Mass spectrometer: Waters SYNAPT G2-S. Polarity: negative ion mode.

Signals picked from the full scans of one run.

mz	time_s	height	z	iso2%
325.9942	426	1.5e5	-	-
244.0430	428	4.7e5	-	-
835.3471	428	4.4e5	-	-
551.2575	428	4.3e5	-	-
515.2764	428	3.6e5	-	-
213.1113	428	3.6e5	-	-
270.9920	428	3.4e5	-	-
337.1312	428	2.9e5	-	-
313.1750	428	2.4e5	-	-
282.0070	428	1.7e5	-	-
305.0155	428	1.6e5	-	-
307.0274	428	1.1e5	-	-
254.1392	430	4.9e5	-	-
223.0643	430	4.1e5	-	-
235.0997	430	3.9e5	-	-
385.1810	430	3.3e5	-	-
113.0239	430	2.3e5	-	-
833.3320	430	2.1e5	-	-
464.1861	430	1.8e5	-	-
344.0301	430	1.5e5	-	-
529.2602	430	1.3e5	-	-
287.0193	430	1.3e5	-	-
458.2162	430	1.1e5	-	-
597.1169	432	4.8e5	1	-
317.1075	432	4.1e5	-	-
400.1258	432	3.0e5	-	-
381.0790	432	2.7e5	-	-
292.1547	432	2.5e5	-	-
457.1477	432	2.3e5	-	-
353.1247	432	1.8e5	-	-
412.1952	432	1.7e5	-	-
591.2164	432	1.5e5	-	-
542.2556	432	1.1e5	-	-
475.0369	434	4.6e5	-	-
275.0054	434	4.5e5	-	-
423.1619	434	4.2e5	-	-
651.2555	434	3.8e5	1	-
445.0349	434	3.5e5	-	-
769.2530	434	3.1e5	-	-
391.2003	434	2.9e5	-	-
316.9982	434	2.9e5	-	-
583.0976	434	2.9e5	-	-
265.1414	434	2.6e5	-	-
282.1365	434	2.5e5	-	-
353.0670	434	2.4e5	-	-
253.1434	434	2.3e5	-	-
430.0492	434	1.6e5	-	-
266.1393	434	1.4e5	-	-
579.1139	434	1.4e5	-	-
543.0820	434	1.0e5	-	-
284.1493	436	4.9e5	-	-
229.1429	436	4.8e5	-	-
212.1283	436	4.5e5	-	-
477.1737	436	4.0e5	-	-
316.1217	436	3.2e5	-	-
295.1538	436	2.7e5	-	-
181.0527	436	2.6e5	-	-
739.2823	436	2.5e5	-	-
261.1697	436	2.2e5	-	-
699.2602	436	1.8e5	-	-
366.1004	436	1.8e5	-	-
204.0259	436	1.7e5	-	-
219.0470	436	1.6e5	-	-
640.1953	436	1.5e5	-	-
569.0939	436	1.5e5	-	-
607.2061	436	1.2e5	-	-
607.0729	436	1.0e5	-	-
483.2230	438	5.0e5	-	-
267.0883	438	3.4e5	-	-
485.2571	438	3.2e5	-	-
239.0909	438	2.9e5	-	-
474.1560	438	1.2e5	-	-
224.0019	438	9.8e4	-	-
201.0218	440	4.7e5	-	-
236.0049	440	3.7e5	-	-
333.2041	440	3.2e5	-	-
273.0794	440	3.0e5	-	-
351.1527	440	2.2e5	-	-
465.2281	440	1.8e5	-	-
373.0148	440	1.3e5	-	-
351.0479	443	4.5e5	-	-
373.1444	443	4.3e5	-	-
277.1077	443	4.0e5	-	-
387.0024	443	3.1e5	-	-
263.1299	443	2.8e5	-	-
296.0974	443	2.2e5	-	-
443.2045	443	1.4e5	-	-
193.0350	445	3.2e5	-	-
503.1809	445	3.1e5	-	-
357.1474	445	2.8e5	-	-
414.0293	445	2.3e5	-	-
183.1379	445	1.6e5	-	-
274.1095	447	3.3e5	-	-
148.0521	447	2.5e5	-	-
364.1758	447	2.4e5	-	-
503.1941	447	2.1e5	-	-
147.0439	447	1.7e5	-	-
227.1295	449	4.9e5	-	-
451.1948	449	4.8e5	-	-
116.0349	449	4.2e5	-	-
